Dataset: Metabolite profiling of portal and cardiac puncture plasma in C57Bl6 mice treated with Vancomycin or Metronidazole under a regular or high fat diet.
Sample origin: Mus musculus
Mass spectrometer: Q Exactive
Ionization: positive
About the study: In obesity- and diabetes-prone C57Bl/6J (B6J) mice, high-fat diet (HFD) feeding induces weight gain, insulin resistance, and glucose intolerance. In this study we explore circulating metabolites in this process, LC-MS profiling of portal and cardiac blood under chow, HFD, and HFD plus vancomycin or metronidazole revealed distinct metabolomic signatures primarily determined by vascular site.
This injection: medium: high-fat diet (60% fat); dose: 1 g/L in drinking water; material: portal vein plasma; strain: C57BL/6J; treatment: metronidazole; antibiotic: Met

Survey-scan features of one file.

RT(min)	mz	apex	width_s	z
9.27	95.060	2.0e5	4	-
9.28	140.603	2.1e5	4	-
9.29	694.415	8.2e5	8	2
9.29	130.097	2.4e5	5	-
9.29	469.291	2.2e5	7	-
9.30	197.100	7.2e5	4	1
9.30	349.228	5.7e5	3	1
9.30	176.115	6.7e5	5	1
9.31	84.959	5.2e5	3	-
9.31	695.419	2.5e5	8	1
9.32	178.058	9.0e5	2	-
9.32	110.071	5.6e5	2	-
9.32	287.140	5.2e5	4	1
9.32	468.956	2.7e5	8	-
9.34	110.071	7.2e5	1	-
9.34	189.134	2.8e5	4	-
9.34	214.099	1.7e5	11	-
9.34	178.058	1.4e6	2	-
9.35	157.073	2.6e5	5	-
9.35	100.111	2.3e5	413	-
9.35	240.027	2.1e5	6	-
9.35	111.055	1.8e5	7	-
9.36	178.058	1.5e6	5	1
9.36	110.071	7.7e5	1	1
9.36	102.127	2.5e6	11	-
9.36	672.905	2.5e5	11	1
9.36	200.040	1.8e5	7	-
9.38	148.042	1.6e6	5	-
9.38	133.096	1.3e6	1	-
9.38	116.070	7.6e5	2	-
9.41	162.111	1.6e6	15	-
9.41	716.428	5.2e5	10	2
9.41	84.959	4.2e5	1	-
9.41	214.084	2.6e5	3	-
9.42	483.631	4.1e5	8	-
9.42	70.065	1.7e5	4	-
9.42	115.086	9.6e5	4	1
9.42	155.078	4.0e5	7	-
9.43	72.080	3.2e5	2	-
9.43	212.102	2.6e5	4	1
9.44	84.959	3.9e5	2	-
9.45	483.966	3.2e5	7	-
9.46	163.143	1.7e5	5	1
9.47	72.080	7.5e5	4	-
9.48	89.107	1.0e6	3	-
9.49	694.917	2.5e5	8	1
9.50	115.086	9.0e5	5	-
9.50	291.010	2.3e5	4	-
9.51	221.148	1.9e5	3	-
9.51	102.127	2.3e6	2	-
9.52	738.943	2.4e5	8	2
9.53	131.089	2.5e6	4	1
9.53	498.307	5.1e5	9	-
9.54	84.080	2.4e6	4	1
9.54	148.109	1.2e6	4	1
9.54	191.076	6.8e5	5	1
9.54	231.064	4.6e5	5	-
9.54	185.068	4.5e5	5	-
9.54	132.076	3.7e5	7	-
9.54	293.216	2.4e5	3	-
9.54	129.101	2.3e6	4	1
9.54	170.091	3.2e5	6	-
9.54	101.107	2.1e5	3	-
9.55	204.133	6.9e5	4	-
9.55	738.442	3.5e5	8	-
9.56	102.127	2.4e6	3	-
9.56	226.115	3.1e5	4	-
9.57	498.641	4.2e5	7	-
9.57	217.153	2.8e5	3	-
9.58	498.976	2.4e5	5	-
9.59	126.102	4.9e5	1	-
9.59	126.054	1.7e5	4	-
9.60	167.012	1.9e6	3	-
9.60	203.138	1.9e5	3	-
9.61	188.127	9.9e5	7	1
9.63	118.064	1.7e5	11	-
9.63	127.105	4.2e5	2	-
9.64	716.930	1.8e5	8	1
9.64	122.070	1.7e5	1	-
9.65	109.075	3.5e5	2	1
9.66	513.317	4.0e5	9	-
9.67	125.985	1.6e6	5	-
9.67	84.959	3.2e5	10	-
9.67	75.099	4.9e5	8	-
9.67	167.012	1.7e6	3	-
9.67	144.101	1.2e6	3	-
9.67	512.982	4.9e5	9	-
9.67	513.651	2.1e5	5	-
9.69	122.071	7.2e5	5	1
9.69	118.086	7.2e5	7	-
9.73	102.127	2.2e6	2	-
9.73	125.986	1.5e6	3	-
9.74	145.169	2.3e5	31	-
9.75	126.102	6.3e5	3	-
9.75	102.127	2.2e6	2	-
9.77	162.112	5.3e5	30	-
9.77	139.122	3.0e5	4	-
9.78	527.992	2.9e5	9	3
9.79	498.307	2.2e5	11	-
9.79	161.128	2.2e6	1	-
9.79	75.099	4.8e5	2	-
9.80	174.159	1.9e5	5	-
9.80	527.658	3.6e5	10	1
9.82	102.127	2.3e6	4	1
9.82	167.012	1.5e6	3	-
9.82	84.959	2.8e5	49	-
9.82	75.099	5.2e5	1	-
9.83	148.042	5.5e5	4	1
9.84	167.012	1.5e6	1	-
9.84	125.986	1.4e6	4	-
9.84	139.122	3.0e5	39	-
9.87	128.070	1.6e5	45	-
9.88	171.148	7.7e5	196	-
9.89	102.127	2.3e6	5	-
9.89	296.043	1.6e5	61	-
9.90	276.153	2.1e5	5	1
9.90	75.099	4.6e5	2	-
9.91	143.996	3.9e5	51	-
9.91	111.038	2.5e5	1	-
9.91	122.546	1.9e5	1	-
9.91	125.986	1.3e6	4	-
9.91	170.091	8.9e5	1	-
9.91	171.185	6.3e5	7	-
9.92	227.112	5.7e5	5	1
9.92	143.153	4.0e5	20	-
9.92	542.333	3.2e5	9	3
9.96	241.153	6.3e5	9	1
9.96	75.099	4.6e5	4	-
9.96	167.012	1.4e6	2	-
10.00	102.127	2.4e6	2	-
10.00	125.986	1.2e6	2	-
10.00	167.012	1.2e6	2	-
10.00	171.185	6.2e5	19	-
10.03	192.073	1.7e5	8	-
10.04	167.012	1.2e6	2	-
10.05	527.658	2.1e5	11	1
10.06	125.986	1.2e6	6	-
10.07	557.007	2.0e5	9	-
10.07	75.099	5.2e5	3	-
10.09	102.127	2.2e6	6	-
10.10	103.122	3.3e5	5	-
10.11	167.012	1.2e6	2	-
10.12	161.128	2.6e5	5	-
10.14	102.127	2.3e6	4	-
10.14	167.012	1.2e6	2	-
10.14	125.986	1.1e6	4	-
10.14	135.101	2.4e5	20	-
10.16	167.012	1.1e6	3	-
10.16	128.070	1.6e5	12	-
10.17	126.054	2.0e5	35	-
10.17	118.064	1.9e5	84	-
10.19	357.210	2.0e5	7	1
10.21	167.012	1.0e6	1	-
10.22	102.127	2.1e6	6	-
10.22	167.012	1.1e6	3	-
10.22	145.096	2.5e5	4	-
10.23	125.985	1.1e6	7	-
10.23	145.169	2.2e5	236	1
10.25	177.122	1.7e5	6	-
10.25	171.185	5.8e5	2	-
10.25	128.070	1.7e5	5	-
10.27	126.054	1.8e5	6	-
10.29	167.012	1.0e6	3	-
10.29	171.185	6.3e5	13	-
10.30	126.054	2.0e5	24	-
10.33	167.012	1.0e6	6	-
10.34	188.114	1.7e5	4	-
10.36	125.985	1.1e6	4	-
10.36	113.107	2.5e5	3	-
10.38	175.143	2.7e6	5	1
10.39	113.107	3.8e5	2	-
10.41	135.101	2.2e5	9	-
10.42	102.127	2.1e6	3	-
10.43	125.986	1.1e6	3	-
10.45	173.077	3.3e5	55	-
10.46	125.985	9.9e5	1	-
10.46	75.099	4.8e5	1	1
10.49	75.099	4.8e5	3	-
10.50	171.185	5.7e5	4	-
10.50	125.985	9.6e5	3	-
10.53	75.099	4.4e5	2	-
10.54	125.986	9.8e5	1	-
10.55	139.122	2.6e5	11	-
10.56	147.112	3.5e5	20	-
10.60	104.106	3.1e5	3	1
10.61	280.090	2.8e6	3	1
10.61	128.070	1.6e5	8	-
10.62	104.106	3.4e5	2	-
10.62	125.985	9.4e5	4	-
10.62	121.068	3.2e5	5	-
10.63	100.075	1.9e5	37	-
10.63	102.127	2.2e6	14	-
10.63	241.128	2.2e6	4	1
10.63	75.099	5.0e5	10	-
10.64	171.185	5.6e5	6	-
10.64	84.959	1.9e5	6	-
10.65	176.127	1.7e5	5	1
10.68	260.195	1.7e5	4	1
10.70	102.127	2.0e6	2	-
10.70	167.012	9.3e5	3	-
